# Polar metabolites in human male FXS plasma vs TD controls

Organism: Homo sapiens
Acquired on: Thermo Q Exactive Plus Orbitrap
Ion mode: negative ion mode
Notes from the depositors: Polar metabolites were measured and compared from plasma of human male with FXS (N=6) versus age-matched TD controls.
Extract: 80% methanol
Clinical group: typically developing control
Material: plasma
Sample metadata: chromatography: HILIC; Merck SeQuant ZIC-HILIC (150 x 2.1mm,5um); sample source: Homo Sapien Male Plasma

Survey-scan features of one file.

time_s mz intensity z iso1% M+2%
11 100.998 9.7e4 - - -
11 84.019 9.3e4 - - -
11 126.030 7.6e4 - - -
11 153.066 7.1e4 - - -
11 106.043 7.1e4 - - -
11 174.041 6.8e4 - - -
12 79.029 7.5e4 - - -
19 127.039 7.2e4 - - -
22 174.041 7.4e4 - - -
24 235.953 6.6e4 - - -
25 115.029 8.4e4 - - -
28 273.891 1.1e5 - - -
28 123.901 9.8e4 - - -
30 143.070 7.1e4 - - -
31 100.998 1.1e5 - - -
31 84.019 1.1e5 - - -
31 123.030 9.1e4 - - -
31 154.061 8.3e4 - - -
31 137.046 8.1e4 - - -
31 126.030 7.6e4 - - -
31 218.104 7.2e4 - - -
31 73.016 6.7e4 - - -
31 192.077 6.6e4 - - -
33 176.082 8.8e4 - - -
33 149.071 7.6e4 - - -
33 149.054 7.1e4 - - -
33 197.082 7.0e4 - - -
33 119.043 6.9e4 - - -
35 158.054 7.4e4 - - -
40 196.903 1.2e5 - - -
40 155.045 7.8e4 - - -
43 131.035 8.1e5 - - -
44 106.980 4.7e5 - - -
44 168.049 6.6e4 - - -
48 123.066 1.1e5 - - -
48 94.040 8.2e4 - - -
48 126.030 7.5e4 - - -
48 144.019 7.4e4 - - -
48 106.044 6.7e4 - - -
50 94.982 7.0e4 - - -
